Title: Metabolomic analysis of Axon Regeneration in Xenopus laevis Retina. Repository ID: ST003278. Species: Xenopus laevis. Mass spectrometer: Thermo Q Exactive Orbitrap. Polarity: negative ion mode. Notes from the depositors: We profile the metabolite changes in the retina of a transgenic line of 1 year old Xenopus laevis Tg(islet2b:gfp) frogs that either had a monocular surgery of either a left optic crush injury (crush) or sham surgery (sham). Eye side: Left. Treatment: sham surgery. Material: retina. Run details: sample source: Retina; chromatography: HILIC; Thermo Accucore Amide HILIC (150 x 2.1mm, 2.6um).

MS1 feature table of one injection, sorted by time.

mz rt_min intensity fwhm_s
219.8551 13.45 2.0e4 10
248.9606 13.45 1.7e4 7
443.6786 13.45 1.6e4 5
437.6876 13.45 1.4e4 4
209.8334 13.45 1.4e4 13
127.0003 13.45 1.2e4 7
259.8164 13.45 1.2e4 4
469.7128 13.45 1.1e4 4
187.8605 13.48 1.1e5 5
190.9280 13.48 6.4e4 3
158.8459 13.48 6.2e4 9
204.9438 13.48 3.9e4 4
184.8859 13.48 1.8e4 4
128.9586 13.48 1.2e4 8
186.8830 13.48 1.1e4 4
146.9377 13.48 1.1e4 4
186.1031 13.48 8.7e3 7
160.8412 13.52 4.4e5 4
170.8702 13.57 4.4e4 4
204.9437 13.57 3.9e4 4
172.8672 13.57 2.8e4 4
92.0058 13.57 1.8e4 4
180.9725 13.57 1.8e4 4
146.9378 13.57 1.2e4 4
248.9606 13.57 1.1e4 5
128.9586 13.57 1.1e4 4
218.9595 13.57 9.3e3 14
186.8830 13.57 8.7e3 4
190.9279 13.67 6.1e4 4
82.9528 13.74 2.9e4 6
91.0025 13.76 3.3e5 4
112.9845 13.76 2.1e5 7
208.0643 13.76 2.1e5 9
132.8669 13.76 1.8e5 6
256.0496 13.76 1.3e5 9
134.8639 13.76 1.1e5 6
235.0836 13.76 5.8e4 14
187.8605 13.76 5.6e4 7
286.0812 13.76 5.0e4 4
205.8393 13.76 4.2e4 14
189.8575 13.76 3.5e4 8
84.9499 13.76 2.8e4 4
155.8733 13.76 2.3e4 4
196.8109 13.76 2.1e4 14
180.8989 13.76 1.7e4 5
381.1604 13.76 1.7e4 5
209.8334 13.76 1.2e4 14
212.9789 13.76 1.1e4 13
214.1347 13.76 1.0e4 15
163.8387 13.76 9.8e3 5
228.9939 13.76 8.4e3 14
80.9736 13.81 6.6e4 10
84.9499 13.81 3.7e4 6
105.0182 13.81 3.3e4 4
92.0058 13.81 2.0e4 4
158.9902 13.81 9.1e3 8
164.8354 13.85 2.0e5 8
134.8641 13.85 1.0e5 9
193.8151 13.85 6.0e4 14
257.8193 13.85 4.2e4 4
186.1031 13.85 1.5e4 8
259.8164 13.85 1.4e4 4
200.1189 13.85 1.0e4 14
203.7987 13.85 9.7e3 14
467.7158 13.85 8.9e3 9
134.8649 13.86 5.8e4 6
413.6503 13.92 9.3e3 8
164.8354 13.93 3.0e5 5
112.9845 13.93 2.2e5 7
132.8669 13.93 1.7e5 8
187.8605 13.93 9.5e4 5
134.8651 13.93 6.3e4 3
158.8460 13.93 6.2e4 5
441.6818 13.93 4.6e4 4
255.8223 13.93 4.6e4 5
439.6846 13.93 4.6e4 4
218.0932 13.93 4.3e4 15
207.8364 13.93 3.8e4 14
170.8701 13.93 2.9e4 18
443.6788 13.93 2.8e4 4
180.9725 13.93 2.6e4 4
221.8522 13.93 2.4e4 10
219.8551 13.93 2.1e4 14
437.6878 13.93 1.9e4 4
248.9606 13.93 1.9e4 4
469.7129 13.93 1.2e4 8
128.9586 13.93 1.1e4 4
127.0003 13.93 9.6e3 5
316.9482 13.93 9.0e3 7
148.0065 13.93 8.8e3 6
191.8546 13.93 8.3e3 5
160.8412 13.97 3.0e5 4
105.0182 13.99 1.5e4 7
190.9279 14.02 1.3e5 5
204.9437 14.02 5.6e4 7
180.8991 14.02 3.2e4 9
132.8668 14.14 3.4e4 3
286.0812 14.16 6.1e4 13
82.9529 14.16 4.1e4 3
155.8733 14.16 2.1e4 12
91.0024 14.18 1.3e5 3
218.0932 14.18 2.9e4 5
164.8353 14.20 1.1e5 4
134.8638 14.20 6.7e4 4
84.9499 14.20 3.6e4 4
180.8989 14.20 2.1e4 4
158.8458 14.20 2.0e4 4
158.9903 14.20 1.4e4 14
208.0643 14.23 3.3e5 14
132.8669 14.23 3.0e5 6
201.8016 14.23 2.1e5 13
256.0496 14.23 2.0e5 13
82.9529 14.23 1.9e5 12
80.9736 14.23 1.4e5 5
187.8604 14.23 1.3e5 4
193.8151 14.23 1.0e5 10
235.0836 14.23 9.5e4 13
189.8575 14.23 8.5e4 4
441.6815 14.23 8.4e4 4
205.8393 14.23 7.8e4 12
439.6845 14.23 7.4e4 4
105.0182 14.23 7.0e4 4
257.8193 14.23 6.0e4 4
255.8222 14.23 5.5e4 4
258.0467 14.23 5.5e4 14
190.9279 14.23 5.3e4 5
170.8701 14.23 5.2e4 4
82.9707 14.23 4.9e4 3
221.8521 14.23 4.7e4 4
219.8550 14.23 4.6e4 4
166.8324 14.23 4.6e4 4
443.6786 14.23 4.4e4 4
92.0058 14.23 3.5e4 4
172.8672 14.23 3.5e4 5
437.6875 14.23 3.4e4 4
204.9437 14.23 2.7e4 4
209.8334 14.23 2.5e4 5
413.6502 14.23 2.3e4 12
411.6532 14.23 2.1e4 10
469.7128 14.23 2.1e4 4
259.8164 14.23 1.9e4 4
445.6755 14.23 1.9e4 4
214.1346 14.23 1.7e4 14
467.7158 14.23 1.6e4 4
223.8492 14.23 1.5e4 4
182.8961 14.23 1.4e4 5
93.0067 14.23 1.4e4 4
128.9586 14.23 1.4e4 3
184.8859 14.23 1.3e4 4
471.7098 14.23 1.3e4 4
194.9148 14.23 1.2e4 4
219.0966 14.23 1.2e4 4
191.8546 14.23 1.2e4 4
102.9556 14.23 1.2e4 4
177.8442 14.23 1.1e4 4
173.0844 14.23 1.1e4 12
465.7188 14.23 1.0e4 6
182.9880 14.23 1.0e4 13
148.0065 14.23 1.0e4 4
185.8651 14.23 9.6e3 6
186.8830 14.23 9.5e3 6
179.8412 14.23 9.4e3 5
126.8800 14.23 9.3e3 4
135.9700 14.23 9.2e3 9
136.9088 14.23 8.7e3 5
222.0801 14.23 8.4e3 14
112.9845 14.25 3.1e5 9
415.6473 14.30 1.5e4 10
212.9788 14.30 1.1e4 13
244.9854 14.30 8.8e3 13
105.0182 14.34 5.3e4 4
84.9499 14.34 3.9e4 3
82.9707 14.34 3.3e4 6
228.9939 14.34 1.3e4 13
93.0067 14.34 9.8e3 3
134.8640 14.35 4.0e5 4
134.8650 14.35 2.2e5 4
136.8621 14.35 1.9e5 4
158.8459 14.35 1.1e5 3
161.8415 14.35 1.1e5 3
136.8610 14.35 6.8e4 4
166.8324 14.35 5.8e4 3
163.8387 14.35 5.6e4 3
180.9725 14.35 5.3e4 3
123.9010 14.35 4.8e4 4
189.8575 14.35 4.1e4 5
248.9606 14.35 3.3e4 3
189.9310 14.35 3.0e4 5
102.9557 14.35 2.5e4 3
186.1031 14.35 2.1e4 6
162.8350 14.35 1.4e4 6
211.0647 14.35 1.2e4 14
170.9435 14.35 1.1e4 3
305.9635 14.35 1.1e4 4
194.9882 14.35 9.8e3 7
160.8410 14.56 9.4e4 4
162.8380 14.56 8.8e4 4
178.9767 14.56 3.3e4 5
148.9511 14.56 8.6e3 3
91.0025 14.58 2.3e5 4
82.9529 14.58 8.6e4 3
162.9816 14.58 2.3e4 7
352.0729 14.58 1.9e4 6
157.8718 14.58 1.3e4 5
132.8669 14.60 3.9e5 6
164.8354 14.60 3.6e5 4
256.0496 14.60 2.7e5 6
201.8016 14.60 2.6e5 5
134.8640 14.60 2.4e5 6
286.0812 14.60 1.6e5 6
134.8650 14.60 1.4e5 6
235.0836 14.60 1.3e5 5
136.8621 14.60 9.6e4 6
155.8733 14.60 4.6e4 6
381.1605 14.60 4.3e4 6
180.8990 14.60 4.2e4 4
136.8610 14.60 3.9e4 6
255.8223 14.60 3.6e4 5
186.1031 14.60 3.6e4 4
214.1346 14.60 3.4e4 6
84.9499 14.60 3.1e4 4
200.1189 14.60 2.8e4 5
105.9593 14.60 2.1e4 5
158.9903 14.60 2.0e4 14
203.7987 14.60 2.0e4 6
212.9788 14.60 1.9e4 14
138.8592 14.60 1.8e4 6
244.9854 14.60 1.6e4 14
228.9940 14.60 1.6e4 13
173.0844 14.60 1.4e4 5
250.1117 14.60 1.4e4 12
153.9913 14.60 1.4e4 14
123.9010 14.60 1.4e4 6
336.0781 14.60 1.1e4 6
219.0966 14.60 1.1e4 5
110.9989 14.60 1.1e4 7
218.8169 14.60 1.1e4 6
236.0959 14.60 1.1e4 5
159.8686 14.60 1.0e4 4
298.0966 14.60 9.8e3 5
386.0750 14.60 9.8e3 6
135.9700 14.60 9.4e3 4
421.2271 14.60 9.1e3 7
118.0036 14.60 9.0e3 13
157.8703 14.60 8.9e3 6
222.0801 14.60 8.9e3 14
206.0125 14.60 8.8e3 6
305.9635 14.60 8.5e3 6
105.0181 14.60 8.4e3 4
187.8605 14.63 1.8e5 5
82.9529 14.63 1.3e5 4
158.8460 14.63 1.2e5 6
189.8576 14.63 1.1e5 5
190.9280 14.63 1.1e5 4
205.8393 14.63 1.0e5 6
207.8364 14.63 1.0e5 6
170.8702 14.63 9.1e4 5
204.9438 14.63 5.6e4 5
172.8673 14.63 5.5e4 6
221.8522 14.63 4.6e4 6
180.9725 14.63 3.8e4 4
146.9378 14.63 2.8e4 6
248.9607 14.63 2.7e4 5
128.9586 14.63 2.4e4 4
184.8860 14.63 2.4e4 4
194.9149 14.63 2.1e4 4
182.8962 14.63 2.0e4 5
197.8025 14.63 1.9e4 5
127.0003 14.63 1.8e4 4
126.8800 14.63 1.7e4 6
223.8493 14.63 1.6e4 6
186.8831 14.63 1.6e4 5
128.8771 14.63 1.3e4 5
316.9483 14.63 1.2e4 6
185.8652 14.63 1.1e4 7
102.9557 14.63 1.0e4 4
194.9882 14.63 9.3e3 14
157.8623 14.63 8.8e3 5
199.7997 14.63 8.4e3 9
255.8223 14.72 5.0e4 4
257.8194 14.72 4.6e4 4
259.8164 14.72 1.8e4 4
186.1031 14.72 1.6e4 7
195.8058 14.72 9.6e3 8
164.8354 14.74 4.3e5 4
112.9845 14.74 3.5e5 5
201.8016 14.74 2.5e5 6
82.9529 14.74 1.3e5 4
193.8151 14.74 1.3e5 6
187.8605 14.74 1.2e5 4
441.6816 14.74 9.9e4 4
235.0836 14.74 9.1e4 7
439.6846 14.74 8.7e4 5
158.8459 14.74 8.4e4 4
80.9736 14.74 7.6e4 13
189.8575 14.74 6.8e4 4
170.8701 14.74 5.5e4 4
190.9279 14.74 4.8e4 4
196.8109 14.74 4.4e4 6
84.9499 14.74 4.3e4 4
437.6876 14.74 4.3e4 4
219.8551 14.74 4.1e4 4
180.8990 14.74 3.9e4 4
172.8672 14.74 3.6e4 4
411.6532 14.74 3.2e4 6
200.8050 14.74 2.9e4 6
413.6502 14.74 2.9e4 13
209.8335 14.74 2.8e4 13
82.9707 14.74 2.8e4 13
180.9725 14.74 2.5e4 6
204.9437 14.74 2.3e4 4
415.6473 14.74 2.3e4 7
467.7158 14.74 2.2e4 4
248.9606 14.74 2.0e4 7
445.6757 14.74 1.9e4 4
469.7129 14.74 1.9e4 5
92.0058 14.74 1.8e4 4
471.7097 14.74 1.6e4 4
409.6563 14.74 1.4e4 8
105.9593 14.74 1.3e4 7
197.8122 14.74 1.3e4 6
182.8961 14.74 1.2e4 6
191.8545 14.74 1.2e4 6
126.8800 14.74 1.2e4 5
102.9556 14.74 1.0e4 4
194.9148 14.74 1.0e4 12
173.0844 14.74 1.0e4 6
148.0065 14.74 1.0e4 6
159.8444 14.74 1.0e4 6
136.9088 14.74 8.8e3 4
177.8442 14.74 8.7e3 4
186.8830 14.74 8.5e3 4
418.6055 14.75 1.0e4 7
417.6443 14.75 9.2e3 13
416.6086 14.75 9.1e3 7
190.9279 14.84 7.4e4 5
170.8701 14.84 4.5e4 5
132.8668 14.84 3.5e4 5
180.8990 14.84 3.1e4 5
172.8672 14.84 3.0e4 5
204.9437 14.84 2.9e4 7
187.8605 14.84 2.7e4 5
189.8575 14.84 1.7e4 5
146.9377 14.84 1.5e4 5
184.8859 14.84 1.2e4 7
180.9724 14.84 1.1e4 4
82.9706 15.00 1.1e4 3
105.9592 15.00 1.0e4 4
